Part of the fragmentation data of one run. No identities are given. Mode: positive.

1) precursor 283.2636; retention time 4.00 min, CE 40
dominant (> 33 %): 152.057
minor (≤ 8 %): 135.030 / 153.041 / 217.214

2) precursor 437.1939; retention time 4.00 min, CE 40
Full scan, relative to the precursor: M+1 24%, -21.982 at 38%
dominant (> 33 %): 437.197
intermediate (8–33 %): 300.975 / 300.941 / 239.954 / 347.840 / 124.081 / 432.489 / 96.123

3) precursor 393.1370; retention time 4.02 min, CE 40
dominant (> 33 %): 393.136 / 214.191 / 214.217
intermediate (8–33 %): 300.970 / 285.961
minor (≤ 8 %): 112.852 / 135.004 / 305.063

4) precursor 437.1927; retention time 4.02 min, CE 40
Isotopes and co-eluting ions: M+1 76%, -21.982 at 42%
dominant (> 33 %): 215.873 / 215.899
intermediate (8–33 %): 300.948 / 300.986 / 56.077 / 234.952 / 147.011 / 60.933

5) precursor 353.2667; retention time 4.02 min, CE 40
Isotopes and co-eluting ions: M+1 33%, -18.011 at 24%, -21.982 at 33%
dominant (> 33 %): 353.266 / 300.985 / 300.946
intermediate (8–33 %): 342.914 / 118.114 / 196.820 / 236.092 / 59.080

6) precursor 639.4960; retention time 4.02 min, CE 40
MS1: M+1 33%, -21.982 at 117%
dominant (> 33 %): 215.189 / 215.163 / 639.494
intermediate (8–33 %): 300.943

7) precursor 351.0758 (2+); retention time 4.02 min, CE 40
dominant (> 33 %): 215.171 / 215.160 / 256.053 / 221.529 / 221.551 / 97.029 / 69.034 / 190.031 / 215.208 / 300.952
intermediate (8–33 %): 221.060 / 427.569 / 215.123 / 443.899 / 115.040 / 215.084 / 271.548 / 83.055

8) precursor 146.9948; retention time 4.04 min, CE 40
dominant (> 33 %): 62.362 / 70.606 / 103.940 / 134.080 / 96.397 / 78.218 / 73.829

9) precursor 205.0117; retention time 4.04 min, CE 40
dominant (> 33 %): 58.066
minor (≤ 8 %): 190.996 / 205.013 / 108.081 / 146.060 / 177.957 / 191.972

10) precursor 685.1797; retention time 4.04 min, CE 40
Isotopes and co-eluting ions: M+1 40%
dominant (> 33 %): 300.972 / 519.131 / 465.489 / 516.991 / 69.975 / 364.802 / 52.047 / 122.900

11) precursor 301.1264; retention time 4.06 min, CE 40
dominant (> 33 %): 214.874
intermediate (8–33 %): 258.052
minor (≤ 8 %): 147.873 / 205.869

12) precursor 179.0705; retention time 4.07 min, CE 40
dominant (> 33 %): 132.979 / 150.990
intermediate (8–33 %): 90.948 / 136.953 / 118.943 / 74.953 / 152.107 / 102.969 / 147.044 / 104.985 / 84.960 / 104.964 / 161.060
minor (≤ 8 %): 103.940 / 119.049 / 56.943 / 147.966 / 72.938

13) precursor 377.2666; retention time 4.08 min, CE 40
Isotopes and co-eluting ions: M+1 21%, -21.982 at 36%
dominant (> 33 %): 377.265 / 218.897 / 218.922 / 300.971
intermediate (8–33 %): 165.202 / 91.053 / 165.951 / 122.895

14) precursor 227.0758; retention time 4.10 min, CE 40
dominant (> 33 %): 183.912 / 201.923 / 55.935
intermediate (8–33 %): 219.934 / 144.998 / 213.923 / 130.982 / 185.029 / 215.809 / 167.070 / 209.928 / 169.933 / 203.939 / 168.925
minor (≤ 8 %): 196.920 / 215.836 / 185.928 / 210.132

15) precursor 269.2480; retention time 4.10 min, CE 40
dominant (> 33 %): 137.046
intermediate (8–33 %): 255.882 / 136.062 / 183.913
minor (≤ 8 %): 57.935 / 251.201 / 55.935 / 208.885 / 197.875 / 121.101 / 81.070 / 254.885 / 69.071 / 95.086 / 251.886 / 269.247 / 57.070 / 71.086

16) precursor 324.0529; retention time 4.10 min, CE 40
dominant (> 33 %): 324.054 / 309.900 / 300.964 / 208.881

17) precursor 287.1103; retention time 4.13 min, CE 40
dominant (> 33 %): 287.109 / 214.795
intermediate (8–33 %): 214.769 / 81.034 / 261.890 / 55.935
minor (≤ 8 %): 208.884 / 273.891 / 226.891 / 263.902 / 72.938 / 153.019

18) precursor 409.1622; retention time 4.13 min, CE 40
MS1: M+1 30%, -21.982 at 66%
dominant (> 33 %): 409.161
intermediate (8–33 %): 300.951 / 336.804 / 314.365 / 54.927

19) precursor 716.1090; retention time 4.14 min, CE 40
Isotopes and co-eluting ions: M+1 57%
dominant (> 33 %): 300.946 / 200.035 / 300.985 / 617.065 / 552.780 / 194.953 / 709.460 / 72.024

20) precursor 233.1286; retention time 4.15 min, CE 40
dominant (> 33 %): 233.131
intermediate (8–33 %): 55.935 / 187.109 / 84.960 / 72.938 / 184.913 / 192.966 / 148.076 / 208.884 / 72.082 / 177.956 / 86.060 / 191.119 / 131.000 / 86.097 / 90.948 / 218.989 / 218.946

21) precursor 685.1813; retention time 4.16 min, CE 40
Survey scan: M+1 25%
dominant (> 33 %): 213.812
intermediate (8–33 %): 300.958 / 685.171 / 213.837
minor (≤ 8 %): 349.269 / 590.121 / 362.392 / 190.184

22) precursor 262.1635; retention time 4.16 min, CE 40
dominant (> 33 %): 262.163
intermediate (8–33 %): 98.097 / 72.938 / 99.100 / 216.814 / 208.884 / 248.878 / 84.960 / 55.935 / 220.884 / 247.873 / 100.076 / 51.941 / 90.948 / 58.066 / 191.882 / 190.874 / 220.906

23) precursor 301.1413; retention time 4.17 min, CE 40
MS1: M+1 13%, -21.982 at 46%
dominant (> 33 %): 219.113 / 219.140 / 273.029 / 258.053 / 104.048
intermediate (8–33 %): 67.049

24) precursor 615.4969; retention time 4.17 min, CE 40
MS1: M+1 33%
dominant (> 33 %): 615.493
intermediate (8–33 %): 300.970 / 381.903 / 171.002 / 84.988

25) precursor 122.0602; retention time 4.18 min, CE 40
dominant (> 33 %): 55.935 / 71.930 / 72.938 / 93.936
intermediate (8–33 %): 95.050 / 72.990

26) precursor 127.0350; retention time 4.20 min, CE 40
dominant (> 33 %): 127.039 / 117.039 / 69.034
intermediate (8–33 %): 111.855

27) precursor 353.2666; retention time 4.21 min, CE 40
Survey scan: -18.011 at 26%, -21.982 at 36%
dominant (> 33 %): 216.691 / 353.266
intermediate (8–33 %): 216.665 / 300.981 / 62.372 / 219.393 / 55.288 / 73.117 / 50.135 / 83.611

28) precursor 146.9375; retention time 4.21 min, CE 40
dominant (> 33 %): 90.948 / 81.830 / 56.431 / 62.382 / 77.556 / 82.407 / 79.825

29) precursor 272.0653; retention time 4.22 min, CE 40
dominant (> 33 %): 216.891 / 203.883 / 202.912 / 213.923 / 55.935 / 183.912 / 188.897 / 230.907 / 253.879 / 259.871 / 205.898
intermediate (8–33 %): 253.953 / 191.039 / 57.071 / 221.893 / 258.903 / 234.902 / 117.091

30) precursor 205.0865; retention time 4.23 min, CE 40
dominant (> 33 %): 58.066
minor (≤ 8 %): 190.996 / 108.081 / 191.973 / 146.059 / 177.957 / 145.967 / 205.086

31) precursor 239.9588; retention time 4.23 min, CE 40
dominant (> 33 %): 181.916 / 194.082 / 150.055 / 55.935 / 226.923 / 199.927
intermediate (8–33 %): 183.913 / 53.940 / 123.068 / 225.942 / 201.924 / 220.868 / 217.939 / 201.943 / 194.925 / 69.082

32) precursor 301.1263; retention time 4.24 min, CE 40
dominant (> 33 %): 215.967
intermediate (8–33 %): 258.055 / 273.030 / 196.891

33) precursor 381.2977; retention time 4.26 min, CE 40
dominant (> 33 %): 381.297 / 300.983 / 300.942
intermediate (8–33 %): 162.863

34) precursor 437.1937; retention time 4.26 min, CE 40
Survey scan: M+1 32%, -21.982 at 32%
dominant (> 33 %): 216.174 / 437.199
intermediate (8–33 %): 300.957 / 357.737 / 231.075 / 204.976 / 101.119

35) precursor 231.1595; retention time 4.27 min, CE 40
dominant (> 33 %): 231.161 / 183.912 / 213.923
intermediate (8–33 %): 201.922 / 55.935 / 217.955 / 220.803 / 70.066 / 158.975 / 203.939 / 199.944 / 144.091 / 168.925 / 84.960 / 217.986
minor (≤ 8 %): 213.959 / 143.090 / 71.069

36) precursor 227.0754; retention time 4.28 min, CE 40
dominant (> 33 %): 183.912 / 201.923
intermediate (8–33 %): 55.935 / 219.933 / 213.923 / 215.811 / 144.997 / 203.939 / 167.071 / 185.029 / 130.982
minor (≤ 8 %): 209.928 / 187.045 / 196.921 / 90.977 / 168.926 / 169.933 / 185.929

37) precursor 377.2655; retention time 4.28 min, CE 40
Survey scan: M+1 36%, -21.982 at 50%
dominant (> 33 %): 377.269 / 214.816 / 214.852
intermediate (8–33 %): 163.814 / 247.115 / 110.878 / 73.040 / 80.069

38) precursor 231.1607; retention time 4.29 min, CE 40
dominant (> 33 %): 231.161 / 183.912 / 213.922
intermediate (8–33 %): 201.923 / 55.935 / 217.954 / 203.939 / 70.066 / 144.091 / 168.925 / 84.960 / 199.944 / 158.975 / 217.988 / 188.924
minor (≤ 8 %): 185.929 / 213.959 / 71.069

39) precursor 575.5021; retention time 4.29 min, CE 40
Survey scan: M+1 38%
dominant (> 33 %): 575.502 / 300.967
intermediate (8–33 %): 81.070 / 67.055

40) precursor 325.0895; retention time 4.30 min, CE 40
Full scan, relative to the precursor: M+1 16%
dominant (> 33 %): 325.090 / 218.070
minor (≤ 8 %): 300.952 / 62.060 / 153.855 / 69.960 / 63.008

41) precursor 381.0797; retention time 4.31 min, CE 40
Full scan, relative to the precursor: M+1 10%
dominant (> 33 %): 216.264 / 381.078
intermediate (8–33 %): 300.959 / 280.897

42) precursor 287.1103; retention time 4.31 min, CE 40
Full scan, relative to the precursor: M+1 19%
dominant (> 33 %): 287.109
intermediate (8–33 %): 55.935 / 261.889
minor (≤ 8 %): 81.034 / 252.028 / 175.036 / 273.889

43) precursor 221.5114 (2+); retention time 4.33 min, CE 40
dominant (> 33 %): 58.066
intermediate (8–33 %): 175.087 / 158.060 / 104.107 / 130.065
minor (≤ 8 %): 157.076 / 148.076 / 132.045 / 160.076 / 174.901 / 217.166 / 203.083 / 74.061 / 202.895 / 192.910 / 175.977 / 111.080 / 90.948

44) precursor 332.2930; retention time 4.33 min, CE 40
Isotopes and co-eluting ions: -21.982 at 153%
dominant (> 33 %): 332.291 / 123.053 / 300.966 / 55.935 / 219.921

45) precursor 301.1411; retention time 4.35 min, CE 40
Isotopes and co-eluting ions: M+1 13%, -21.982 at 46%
dominant (> 33 %): 220.869 / 258.052 / 286.047 / 84.960 / 273.027
intermediate (8–33 %): 229.764 / 69.030 / 88.892

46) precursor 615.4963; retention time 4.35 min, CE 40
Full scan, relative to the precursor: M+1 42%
dominant (> 33 %): 213.822 / 615.495
intermediate (8–33 %): 300.955 / 213.797
minor (≤ 8 %): 182.822 / 111.132

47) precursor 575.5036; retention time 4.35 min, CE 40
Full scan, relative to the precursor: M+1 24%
dominant (> 33 %): 575.501 / 300.957 / 67.055 / 81.070 / 57.071
intermediate (8–33 %): 267.308 / 95.086 / 109.075 / 529.806 / 62.024

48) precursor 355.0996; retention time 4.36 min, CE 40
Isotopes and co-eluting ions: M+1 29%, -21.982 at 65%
dominant (> 33 %): 300.982 / 300.942
intermediate (8–33 %): 84.960 / 91.058 / 51.075 / 130.923 / 146.166

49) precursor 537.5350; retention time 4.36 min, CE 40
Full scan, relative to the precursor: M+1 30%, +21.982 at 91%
dominant (> 33 %): 282.278 / 300.962
intermediate (8–33 %): 299.306 / 506.815 / 189.973 / 281.294 / 130.008 / 273.229

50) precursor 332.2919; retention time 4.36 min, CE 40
dominant (> 33 %): 300.955 / 332.293 / 314.085 / 120.106 / 54.961 / 83.017

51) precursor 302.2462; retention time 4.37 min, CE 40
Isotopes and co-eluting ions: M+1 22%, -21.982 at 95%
dominant (> 33 %): 302.247
intermediate (8–33 %): 220.170 / 164.108
minor (≤ 8 %): 80.969 / 101.127 / 83.086

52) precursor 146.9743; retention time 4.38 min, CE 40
dominant (> 33 %): 90.948 / 100.120 / 126.018 / 141.314 / 83.437 / 62.347 / 51.857

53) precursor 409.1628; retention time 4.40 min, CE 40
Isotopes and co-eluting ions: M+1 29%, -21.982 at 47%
dominant (> 33 %): 409.163
intermediate (8–33 %): 300.963 / 318.794 / 142.000 / 336.802 / 280.215 / 109.029

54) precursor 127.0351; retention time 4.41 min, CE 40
dominant (> 33 %): 117.040 / 69.034 / 85.950

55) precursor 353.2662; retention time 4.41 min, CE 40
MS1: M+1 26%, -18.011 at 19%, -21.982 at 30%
dominant (> 33 %): 300.952 / 353.267
intermediate (8–33 %): 52.940 / 55.935

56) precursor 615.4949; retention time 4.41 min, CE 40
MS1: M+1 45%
dominant (> 33 %): 615.491 / 217.274 / 300.965
intermediate (8–33 %): 217.249 / 59.028 / 568.110 / 51.934 / 175.904 / 50.038

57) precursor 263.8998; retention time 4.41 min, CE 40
dominant (> 33 %): 217.200 / 217.226 / 95.086 / 81.071 / 67.055 / 219.877 / 109.102 / 246.134 / 208.883 / 55.935 / 100.076 / 209.888
intermediate (8–33 %): 72.938 / 236.877 / 245.227 / 226.894 / 200.129 / 249.882

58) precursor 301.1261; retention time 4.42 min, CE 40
dominant (> 33 %): 214.881 / 214.855
intermediate (8–33 %): 273.027 / 258.051 / 286.048

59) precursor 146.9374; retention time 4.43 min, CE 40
dominant (> 33 %): 103.940 / 62.381 / 102.882 / 67.571 / 86.290 / 90.948 / 63.865 / 79.496

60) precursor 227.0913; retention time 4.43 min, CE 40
dominant (> 33 %): 183.912 / 201.923
intermediate (8–33 %): 55.935 / 219.933 / 213.923 / 203.939 / 167.071 / 215.866
minor (≤ 8 %): 144.997 / 196.920 / 168.925 / 169.933 / 185.929 / 130.982 / 209.928 / 186.936 / 185.030 / 90.977

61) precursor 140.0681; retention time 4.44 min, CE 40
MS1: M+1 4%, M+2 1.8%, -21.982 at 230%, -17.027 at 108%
dominant (> 33 %): 125.024 / 130.982 / 116.966 / 110.061 / 115.060

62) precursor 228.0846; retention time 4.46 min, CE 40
dominant (> 33 %): 183.912 / 201.923 / 55.935
intermediate (8–33 %): 142.086 / 70.066 / 219.933 / 213.922 / 203.939
minor (≤ 8 %): 196.920 / 228.084 / 169.933 / 209.928 / 168.925 / 185.929 / 186.936 / 214.930 / 181.933 / 184.913

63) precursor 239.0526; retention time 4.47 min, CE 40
dominant (> 33 %): 239.053 / 181.918 / 84.960 / 220.906 / 199.928 / 225.943 / 224.928 / 109.102 / 57.071 / 208.977 / 95.086
intermediate (8–33 %): 210.885 / 225.918 / 55.935 / 55.055 / 148.189 / 177.058 / 129.987

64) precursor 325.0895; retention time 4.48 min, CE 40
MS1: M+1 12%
dominant (> 33 %): 325.089
intermediate (8–33 %): 221.129
minor (≤ 8 %): 304.048 / 142.475 / 69.406 / 62.343 / 157.370 / 54.527

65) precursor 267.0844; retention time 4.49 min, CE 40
dominant (> 33 %): 150.055 / 152.057 / 136.062
intermediate (8–33 %): 226.894 / 208.883 / 267.085 / 253.880 / 218.782 / 180.888 / 236.878 / 197.891 / 254.889 / 190.873 / 179.880 / 215.901
minor (≤ 8 %): 55.935 / 183.911 / 72.937

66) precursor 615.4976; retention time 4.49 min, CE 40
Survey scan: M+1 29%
dominant (> 33 %): 615.491 / 217.507
intermediate (8–33 %): 217.480 / 300.971 / 272.365 / 319.460 / 335.596 / 94.297

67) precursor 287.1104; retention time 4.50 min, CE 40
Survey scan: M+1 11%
dominant (> 33 %): 287.110
minor (≤ 8 %): 55.935 / 81.034 / 261.890 / 70.066 / 226.893 / 84.960

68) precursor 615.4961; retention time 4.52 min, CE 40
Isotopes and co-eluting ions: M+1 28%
dominant (> 33 %): 615.492 / 300.964
intermediate (8–33 %): 412.291 / 324.767 / 178.821

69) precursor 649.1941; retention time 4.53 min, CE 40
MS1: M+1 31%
dominant (> 33 %): 649.191 / 300.949
intermediate (8–33 %): 132.122 / 300.986 / 341.396 / 211.760 / 495.379 / 107.902

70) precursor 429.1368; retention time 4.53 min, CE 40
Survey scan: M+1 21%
dominant (> 33 %): 429.138
intermediate (8–33 %): 217.165 / 136.062 / 217.139 / 152.057 / 300.957
minor (≤ 8 %): 285.358 / 234.292

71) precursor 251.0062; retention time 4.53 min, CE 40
dominant (> 33 %): 216.099 / 208.884 / 84.960 / 192.063 / 216.072 / 88.076 / 237.908 / 236.879 / 206.980 / 223.076
intermediate (8–33 %): 167.086 / 158.928 / 92.047 / 72.938 / 232.928 / 195.081 / 190.873 / 55.935

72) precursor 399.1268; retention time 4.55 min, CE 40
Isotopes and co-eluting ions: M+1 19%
dominant (> 33 %): 399.127
intermediate (8–33 %): 216.816 / 136.062 / 216.842 / 300.957 / 203.052
minor (≤ 8 %): 268.105 / 211.839

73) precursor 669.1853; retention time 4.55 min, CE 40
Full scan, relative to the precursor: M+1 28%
dominant (> 33 %): 214.169
intermediate (8–33 %): 214.143 / 669.182 / 300.985 / 300.945 / 69.064

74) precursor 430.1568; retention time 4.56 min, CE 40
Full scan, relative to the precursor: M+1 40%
dominant (> 33 %): 136.062 / 152.056 / 214.238
intermediate (8–33 %): 300.962 / 214.275 / 214.162 / 118.889 / 376.848 / 124.041 / 124.139

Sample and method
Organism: Triticum aestivum
Instrument: Thermo Q Exactive HF-X Orbitrap
Material: grain
Extract: 80% methanol
Method: positive polarity, C18
Strain: Zhoumai 22
Run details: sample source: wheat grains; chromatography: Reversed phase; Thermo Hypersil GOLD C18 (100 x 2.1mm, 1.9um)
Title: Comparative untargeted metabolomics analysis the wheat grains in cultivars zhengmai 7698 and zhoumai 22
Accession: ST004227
